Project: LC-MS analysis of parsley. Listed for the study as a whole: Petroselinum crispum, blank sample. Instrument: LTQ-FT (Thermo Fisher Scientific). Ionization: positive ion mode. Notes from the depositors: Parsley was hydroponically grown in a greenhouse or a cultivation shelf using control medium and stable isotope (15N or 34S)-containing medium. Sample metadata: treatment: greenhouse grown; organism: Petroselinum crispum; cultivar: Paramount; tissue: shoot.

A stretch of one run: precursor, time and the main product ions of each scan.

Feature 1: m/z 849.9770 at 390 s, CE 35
648.470(1000) 804.022(411) 819.512(958) 831.688(465)

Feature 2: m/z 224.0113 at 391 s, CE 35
152.864(13) 164.086(15) 165.042(14) 177.098(28) 177.979(52) 179.840(11) 182.837(1000) 195.123(33) 196.063(24) 200.867(79) 205.036(18) 206.039(63) 207.070(351) 208.083(76)

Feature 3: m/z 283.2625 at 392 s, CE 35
94.956(143) 108.903(127) 135.006(156) 149.187(182) 151.179(94) 163.021(96) 177.051(88) 237.066(483) 239.173(76) 241.878(168) 247.306(384) 254.908(80) 265.279(1000) 266.908(80)

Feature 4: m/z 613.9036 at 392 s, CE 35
284.789(292) 356.049(425) 358.039(1000) 483.938(151) 554.900(186) 579.518(297) 596.293(396)

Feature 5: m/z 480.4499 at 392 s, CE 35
400.481(152) 434.066(282) 434.826(593) 437.955(182) 443.382(287) 462.055(1000)

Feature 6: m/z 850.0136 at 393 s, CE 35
752.167(1000) 778.021(778) 830.547(477)

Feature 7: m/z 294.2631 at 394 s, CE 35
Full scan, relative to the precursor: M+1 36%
173.026(18) 234.055(14) 249.022(1000) 266.240(12) 276.051(51) 277.052(16)

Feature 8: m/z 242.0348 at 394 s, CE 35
120.083(86) 134.873(66) 160.071(117) 164.080(104) 181.960(473) 196.066(438) 200.222(294) 200.918(1000) 205.207(222) 212.995(122) 213.882(89) 223.185(569) 224.098(380) 224.873(98)

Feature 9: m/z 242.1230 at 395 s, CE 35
85.076(52) 136.053(51) 155.931(34) 164.023(35) 182.070(201) 183.178(51) 196.020(142) 200.026(140) 200.894(1000) 206.059(87) 212.954(31) 214.216(127) 224.192(374) 225.102(163)

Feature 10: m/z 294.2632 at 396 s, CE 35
172.908(19) 249.070(1000) 252.761(23) 253.837(10) 276.096(38) 277.126(17)

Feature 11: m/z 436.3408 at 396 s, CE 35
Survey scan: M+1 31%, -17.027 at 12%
149.094(25) 260.298(25) 261.260(30) 262.061(15) 304.926(13) 391.174(256) 392.177(1000) 395.887(32) 408.261(16) 416.260(39) 418.408(60) 419.060(18) 420.950(19) 428.061(14)

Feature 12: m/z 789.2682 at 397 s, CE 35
463.878(257) 641.836(1000) 744.813(924)

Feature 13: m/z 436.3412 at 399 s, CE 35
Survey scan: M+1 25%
148.859(20) 349.409(12) 363.446(30) 378.261(28) 391.298(62) 392.023(1000) 395.815(38) 401.047(11) 413.059(20) 417.137(26) 418.294(17) 419.082(37) 419.971(11) 423.296(16)

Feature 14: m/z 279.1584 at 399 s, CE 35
149.014(304) 159.129(42) 166.824(75) 181.036(32) 201.123(60) 204.069(92) 204.897(1000) 221.176(86) 223.045(33) 232.940(82) 234.942(54) 238.041(71) 251.268(56) 260.914(311)

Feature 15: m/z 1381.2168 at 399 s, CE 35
1322.922(1000)

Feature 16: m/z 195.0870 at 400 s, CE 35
88.985(51) 106.983(15) 110.145(18) 133.114(38) 134.887(29) 138.043(1000) 149.071(33) 151.141(27) 153.039(42) 153.988(21) 163.170(19) 167.018(51) 177.101(205)

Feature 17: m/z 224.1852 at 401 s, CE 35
163.893(21) 164.942(25) 165.809(16) 178.036(59) 179.925(11) 182.959(1000) 196.053(22) 203.789(20) 206.078(89) 207.063(688) 208.083(104)

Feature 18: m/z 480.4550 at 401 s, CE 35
282.127(201) 305.859(151) 310.978(141) 357.134(246) 368.319(152) 372.878(1000) 419.512(422) 433.919(219) 436.440(315) 453.541(164) 461.714(847)

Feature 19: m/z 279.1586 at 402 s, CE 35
123.138(84) 149.021(394) 165.128(46) 166.940(111) 201.016(54) 204.981(1000) 221.255(84) 223.074(85) 232.859(228) 235.124(91) 237.173(111) 238.047(75) 251.021(73) 261.059(444)

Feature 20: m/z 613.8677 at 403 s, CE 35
287.952(368) 357.069(315) 357.810(372) 448.100(212) 484.148(887) 595.599(316) 601.585(1000)

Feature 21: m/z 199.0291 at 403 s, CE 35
69.010(513) 80.989(517) 82.999(1000) 92.935(368) 94.959(512) 97.024(815) 99.977(322) 106.959(562) 111.075(417) 114.078(338) 121.060(477) 158.045(461) 180.227(273) 181.042(373)

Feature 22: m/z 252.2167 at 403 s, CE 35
116.932(43) 151.075(78) 174.920(22) 188.098(19) 192.002(47) 196.175(31) 207.055(1000) 209.172(24) 210.079(56) 210.938(231) 216.021(29) 223.979(84) 225.274(23) 234.018(238)

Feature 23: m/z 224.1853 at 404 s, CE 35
164.040(21) 165.175(18) 178.104(54) 182.921(1000) 196.027(21) 200.779(55) 203.884(13) 206.204(144) 207.033(619) 208.048(99)

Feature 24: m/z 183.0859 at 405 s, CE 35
104.963(11) 111.031(14) 123.037(32) 129.048(33) 141.895(1000) 147.031(196) 159.841(13) 164.953(347)

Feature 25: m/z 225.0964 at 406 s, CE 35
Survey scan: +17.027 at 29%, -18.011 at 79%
104.979(228) 123.046(54) 147.080(129) 155.033(66) 165.051(197) 178.842(96) 180.922(101) 183.018(212) 183.975(877) 189.142(169) 201.776(92) 207.060(1000) 208.083(297) 209.031(264)

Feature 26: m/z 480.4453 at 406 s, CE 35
198.224(208) 379.675(235) 381.866(922) 384.098(287) 406.719(265) 421.087(772) 435.171(313) 439.035(1000) 439.988(398) 468.847(467)

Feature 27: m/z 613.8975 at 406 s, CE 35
356.273(539) 357.157(851) 484.157(397) 515.903(285) 531.500(876) 552.629(397) 554.888(1000) 568.473(596) 579.000(623) 594.953(540) 595.683(954)

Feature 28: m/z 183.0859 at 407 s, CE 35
68.969(12) 104.949(13) 110.900(13) 122.950(27) 128.933(40) 141.920(1000) 147.036(208) 159.806(15) 164.989(346)

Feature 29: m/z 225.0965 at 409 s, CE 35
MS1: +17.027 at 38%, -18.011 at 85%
94.867(49) 104.963(161) 108.855(86) 146.986(89) 160.989(56) 164.998(70) 178.978(92) 182.882(201) 183.967(777) 189.065(183) 197.112(49) 207.022(1000) 208.108(120) 209.078(233)

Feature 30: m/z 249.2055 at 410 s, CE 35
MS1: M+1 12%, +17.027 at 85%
100.930(57) 115.006(302) 116.943(124) 133.115(16) 173.041(1000) 174.986(79) 188.967(11) 191.117(11) 192.989(17) 203.065(29) 206.786(21) 221.038(25) 231.039(125)

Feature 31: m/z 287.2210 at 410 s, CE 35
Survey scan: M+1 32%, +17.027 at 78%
161.136(155) 175.002(202) 201.043(133) 202.930(1000) 211.264(102) 212.837(145) 223.036(345) 225.049(468) 241.075(303) 243.202(458) 245.868(429) 259.200(289) 269.043(643) 270.207(143)

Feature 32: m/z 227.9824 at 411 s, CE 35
186.846(1000) 191.200(15) 193.187(10) 209.228(38) 211.202(18)

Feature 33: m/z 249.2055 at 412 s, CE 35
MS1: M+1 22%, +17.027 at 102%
96.907(12) 114.895(295) 116.992(133) 158.990(12) 172.942(1000) 174.915(100) 189.081(20) 191.111(24) 193.122(18) 202.999(33) 207.094(16) 207.909(15) 221.031(19) 230.998(175)

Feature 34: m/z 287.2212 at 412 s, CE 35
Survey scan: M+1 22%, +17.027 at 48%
125.059(113) 175.009(389) 187.052(220) 188.814(218) 203.160(1000) 212.986(121) 222.941(115) 224.994(185) 227.107(205) 242.886(119) 245.173(162) 245.976(288) 259.199(237) 269.222(364)

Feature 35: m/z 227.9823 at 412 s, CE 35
169.026(15) 186.913(1000) 191.069(16) 200.141(16) 209.064(36) 210.102(28) 211.110(20)

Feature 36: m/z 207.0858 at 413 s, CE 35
69.002(27) 89.001(185) 110.966(54) 119.015(34) 128.979(156) 133.006(527) 145.013(316) 146.886(167) 149.125(28) 151.073(1000) 161.012(53) 165.166(44) 176.016(32) 189.092(651)

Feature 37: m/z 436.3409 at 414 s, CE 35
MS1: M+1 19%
148.958(38) 167.174(25) 391.165(1000) 394.946(16) 400.016(15) 403.894(12)

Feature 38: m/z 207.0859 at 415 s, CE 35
68.970(40) 88.992(190) 100.963(24) 110.949(38) 128.911(146) 133.035(523) 145.067(365) 146.890(127) 151.048(1000) 161.006(35) 165.010(43) 177.018(35) 179.217(28) 188.977(621)

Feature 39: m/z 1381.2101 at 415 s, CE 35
1351.253(1000)

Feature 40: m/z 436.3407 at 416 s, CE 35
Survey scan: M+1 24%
149.005(28) 278.973(14) 390.950(1000) 394.768(15) 418.046(11)

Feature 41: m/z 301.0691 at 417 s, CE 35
233.109(12) 255.042(24) 260.024(43) 273.035(11) 283.092(30) 286.058(1000) 287.168(117)

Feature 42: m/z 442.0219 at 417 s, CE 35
203.104(296) 268.883(530) 280.304(388) 301.240(579) 312.664(184) 315.324(296) 327.804(773) 329.234(498) 357.997(313) 367.110(369) 372.813(351) 378.326(1000) 399.021(240) 423.941(365)

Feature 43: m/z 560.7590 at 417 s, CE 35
468.306(414) 496.017(634) 514.446(1000) 517.824(907) 519.470(203) 539.598(267) 542.365(384) 544.950(329) 548.968(641)

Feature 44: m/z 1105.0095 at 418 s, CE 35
1067.729(1000)

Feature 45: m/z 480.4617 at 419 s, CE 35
348.960(102) 367.796(139) 399.876(139) 421.458(276) 433.978(1000) 452.990(186) 460.026(258) 462.098(748)

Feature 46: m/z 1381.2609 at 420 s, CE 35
1362.910(1000)

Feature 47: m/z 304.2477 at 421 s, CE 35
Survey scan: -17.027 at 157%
142.098(75) 199.094(129) 203.103(58) 218.950(50) 244.763(43) 258.315(144) 258.932(178) 262.814(765) 263.932(287) 269.046(56) 275.781(52) 280.782(162) 286.041(522) 286.773(1000)

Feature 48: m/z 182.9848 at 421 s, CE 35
105.004(12) 123.047(24) 128.946(26) 141.854(1000) 147.056(144) 154.912(12) 159.815(12) 164.935(249)

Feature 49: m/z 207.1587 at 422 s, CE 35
69.032(40) 88.995(208) 110.928(55) 123.024(33) 128.856(122) 133.006(564) 144.981(299) 147.024(80) 151.074(1000) 160.884(45) 163.088(37) 165.948(29) 176.062(50) 189.063(596)

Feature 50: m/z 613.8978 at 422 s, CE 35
355.215(256) 356.079(384) 357.413(409) 358.129(1000) 534.872(98) 572.756(367) 592.950(65) 595.001(310)

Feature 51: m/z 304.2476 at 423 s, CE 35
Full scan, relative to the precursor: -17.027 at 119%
198.983(129) 201.983(46) 218.811(75) 241.190(91) 258.167(138) 259.020(174) 262.323(119) 262.935(732) 263.927(159) 275.887(58) 276.985(50) 280.780(151) 286.078(568) 286.768(1000)

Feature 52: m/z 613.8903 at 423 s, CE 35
356.189(829) 359.049(238) 499.237(842) 566.873(214) 568.505(310) 578.825(606) 595.305(287) 596.266(1000)

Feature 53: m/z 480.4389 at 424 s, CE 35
175.111(393) 246.723(681) 306.098(268) 392.876(530) 421.168(315) 421.929(1000) 435.063(842) 435.891(592) 448.954(583) 456.387(592) 461.906(444)

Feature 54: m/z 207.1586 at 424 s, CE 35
88.983(233) 110.854(41) 123.024(25) 129.033(112) 133.083(489) 144.991(356) 146.870(101) 151.070(1000) 161.075(24) 163.031(26) 165.102(25) 177.140(26) 179.042(39) 189.103(575)

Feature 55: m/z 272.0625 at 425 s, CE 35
149.011(209) 152.992(528) 154.032(329) 202.949(237) 204.157(614) 224.101(174) 226.052(298) 228.032(383) 230.098(205) 230.858(956) 244.182(296) 253.187(697) 254.133(1000) 255.082(287)

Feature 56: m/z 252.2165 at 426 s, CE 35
118.075(32) 139.965(19) 151.116(109) 174.942(28) 178.007(15) 182.126(15) 204.185(14) 206.000(39) 207.040(1000) 210.883(270) 225.162(18) 228.735(30) 234.010(268) 235.121(109)

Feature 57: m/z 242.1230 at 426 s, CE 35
121.142(93) 145.954(69) 164.140(130) 182.141(417) 184.110(69) 196.029(242) 197.814(124) 200.190(401) 201.017(1000) 206.094(96) 214.274(79) 219.096(94) 224.124(652) 224.979(61)

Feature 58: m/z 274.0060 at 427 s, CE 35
149.147(222) 177.157(156) 191.019(157) 203.179(139) 210.125(202) 228.149(436) 231.136(186) 232.767(996) 245.173(190) 246.195(286) 254.972(138) 256.056(1000) 257.073(309) 261.831(317)

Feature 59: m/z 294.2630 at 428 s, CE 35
172.938(11) 249.015(1000) 253.027(37) 267.129(13) 276.060(23) 276.975(25)

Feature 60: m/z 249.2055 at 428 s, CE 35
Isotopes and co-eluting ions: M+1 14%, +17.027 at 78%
116.058(252) 117.997(115) 136.056(105) 173.044(363) 174.113(1000) 175.956(115) 180.129(107) 190.943(101) 204.065(240) 207.016(87) 208.979(504) 232.064(395) 232.962(99) 234.049(113)

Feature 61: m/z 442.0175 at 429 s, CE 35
367.997(150) 383.222(240) 396.415(1000) 401.036(233) 423.904(367) 424.906(314)

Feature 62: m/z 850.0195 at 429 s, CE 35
663.043(539) 802.364(1000) 834.276(687)

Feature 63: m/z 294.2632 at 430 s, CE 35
172.901(17) 249.040(1000) 252.976(35) 275.975(23) 277.007(16)

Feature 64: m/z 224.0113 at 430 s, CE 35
151.909(18) 153.124(31) 163.986(26) 164.943(21) 168.131(12) 177.124(14) 178.054(28) 182.924(1000) 195.063(33) 200.844(70) 205.106(44) 206.075(135) 207.064(326) 208.106(138)

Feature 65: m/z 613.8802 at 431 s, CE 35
357.164(1000) 358.201(917) 373.965(177) 554.464(158) 558.646(548)

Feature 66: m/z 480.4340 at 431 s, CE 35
287.208(210) 318.817(283) 331.246(82) 336.036(146) 406.983(200) 422.364(200) 434.657(281) 435.291(312) 438.794(1000) 449.495(167) 459.485(447) 462.021(954) 462.871(178)

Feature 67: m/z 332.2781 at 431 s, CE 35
178.001(71) 228.084(95) 262.199(64) 272.953(219) 286.094(230) 287.135(270) 290.836(745) 291.755(97) 304.054(80) 304.814(82) 306.914(78) 311.370(128) 313.969(1000) 315.033(240)

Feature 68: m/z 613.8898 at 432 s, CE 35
267.160(460) 355.914(409) 357.302(683) 508.179(595) 515.998(656) 530.876(626) 534.441(574) 594.761(1000) 596.134(557) 597.412(679)

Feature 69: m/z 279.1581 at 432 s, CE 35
149.022(453) 155.201(40) 166.950(133) 204.854(1000) 221.084(33) 223.126(38) 233.018(87) 235.104(55) 237.055(95) 237.811(67) 243.305(69) 261.076(268) 262.096(34) 262.843(82)

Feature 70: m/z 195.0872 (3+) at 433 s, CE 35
88.978(59) 109.985(28) 120.952(21) 125.082(19) 132.972(60) 135.006(35) 138.052(1000) 149.119(18) 151.030(23) 152.940(28) 154.017(27) 163.095(23) 166.955(38) 177.075(205)

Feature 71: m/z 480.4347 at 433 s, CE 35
253.276(102) 390.312(113) 421.086(194) 422.321(227) 423.134(170) 434.169(252) 434.895(510) 436.122(252) 438.855(621) 442.085(124) 457.211(522) 462.029(671) 463.237(1000) 472.062(311)

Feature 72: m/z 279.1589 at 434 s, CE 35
122.962(49) 148.992(364) 166.926(206) 204.144(212) 204.980(1000) 221.131(58) 233.042(137) 237.031(88) 237.801(132) 243.262(47) 250.984(52) 261.087(340) 262.037(45) 263.095(36)

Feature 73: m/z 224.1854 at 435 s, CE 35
145.811(13) 154.161(13) 164.056(18) 165.059(40) 177.061(21) 178.048(53) 180.053(21) 182.924(1000) 187.830(14) 200.829(59) 206.174(101) 207.111(603) 208.136(65)

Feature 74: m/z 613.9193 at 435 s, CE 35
358.099(472) 491.730(1000) 554.633(337) 568.988(201) 572.676(445) 589.333(318) 597.293(629) 599.537(201)

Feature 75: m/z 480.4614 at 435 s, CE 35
235.105(126) 271.225(109) 295.080(186) 306.191(131) 318.741(135) 374.682(126) 390.027(83) 420.411(219) 421.152(236) 433.844(1000) 435.324(167) 438.849(400) 444.730(315) 463.159(473)

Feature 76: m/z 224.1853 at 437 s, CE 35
164.087(28) 164.977(12) 177.983(79) 182.878(1000) 194.115(14) 196.218(18) 200.910(79) 206.963(918) 207.953(116) 210.173(12)

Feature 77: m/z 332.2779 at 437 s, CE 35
215.197(75) 251.207(85) 273.268(110) 284.230(71) 287.130(338) 288.261(75) 290.149(104) 290.846(514) 299.842(64) 304.326(157) 309.322(146) 309.973(66) 313.863(1000) 314.815(215)

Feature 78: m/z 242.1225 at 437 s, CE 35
81.006(52) 164.164(42) 181.968(212) 183.048(173) 186.007(40) 197.046(62) 200.216(224) 200.961(1000) 206.174(55) 206.954(69) 211.758(43) 213.892(152) 224.171(465) 225.072(263)

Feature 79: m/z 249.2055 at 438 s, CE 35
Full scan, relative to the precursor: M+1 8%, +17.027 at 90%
114.909(185) 115.951(312) 135.963(125) 173.004(333) 173.960(993) 179.967(180) 190.171(76) 203.988(229) 208.847(1000) 222.008(83) 226.991(153) 231.927(416) 233.096(111) 234.048(85)

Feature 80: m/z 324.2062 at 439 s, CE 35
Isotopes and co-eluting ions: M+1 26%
212.144(25) 268.133(1000) 278.990(20)

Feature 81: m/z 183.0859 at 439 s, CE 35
104.882(12) 110.940(12) 123.128(29) 128.962(39) 141.833(1000) 146.995(190) 159.860(12) 164.966(334)

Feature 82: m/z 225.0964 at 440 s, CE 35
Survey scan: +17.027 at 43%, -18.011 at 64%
100.078(65) 104.976(145) 123.036(40) 146.985(96) 151.043(44) 165.162(118) 179.058(135) 183.081(94) 183.933(710) 189.117(275) 197.063(80) 206.950(1000) 208.052(299) 209.078(272)

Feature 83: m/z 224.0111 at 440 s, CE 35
153.105(20) 164.012(15) 165.142(22) 177.962(81) 180.017(19) 182.935(1000) 194.831(20) 196.042(30) 200.773(87) 205.126(20) 206.082(118) 207.084(375) 208.049(123) 209.157(22)

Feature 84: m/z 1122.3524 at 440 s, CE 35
565.859(120) 578.045(54) 667.001(101) 678.134(70) 767.362(185) 777.938(339) 790.324(60) 877.832(168) 878.915(316) 890.035(131) 891.100(86) 990.053(1000) 990.870(93) 1086.655(41)

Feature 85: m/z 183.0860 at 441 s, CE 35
68.967(14) 99.039(11) 104.999(11) 123.100(29) 129.009(37) 141.880(1000) 147.039(215) 165.018(353)

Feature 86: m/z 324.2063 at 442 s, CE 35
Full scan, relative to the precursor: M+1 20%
212.098(24) 268.177(1000) 279.079(19)

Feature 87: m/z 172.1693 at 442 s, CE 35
88.992(74) 90.043(27) 115.922(18) 121.156(12) 125.956(65) 130.873(1000) 136.156(12) 148.892(50) 150.923(22) 153.919(120) 154.939(22) 156.928(17)

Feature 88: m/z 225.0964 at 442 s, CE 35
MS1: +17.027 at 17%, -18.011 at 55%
95.125(65) 104.878(123) 136.994(94) 146.966(234) 163.129(81) 167.064(48) 179.093(156) 183.066(199) 183.929(1000) 189.050(217) 197.155(118) 207.075(928) 208.185(183) 209.027(260)

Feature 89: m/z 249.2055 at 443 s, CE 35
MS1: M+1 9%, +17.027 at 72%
100.901(71) 114.956(302) 116.962(147) 133.027(31) 135.124(11) 158.980(15) 173.125(1000) 174.869(88) 189.109(16) 191.139(29) 192.906(28) 202.999(41) 231.082(173)

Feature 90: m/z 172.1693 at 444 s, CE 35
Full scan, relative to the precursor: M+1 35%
71.947(14) 89.081(41) 111.042(11) 116.023(32) 121.005(12) 125.948(44) 130.881(1000) 148.875(22) 154.007(83) 154.971(22)

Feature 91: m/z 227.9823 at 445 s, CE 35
169.946(11) 186.875(1000) 191.075(11) 192.215(16) 193.113(14) 210.158(25)
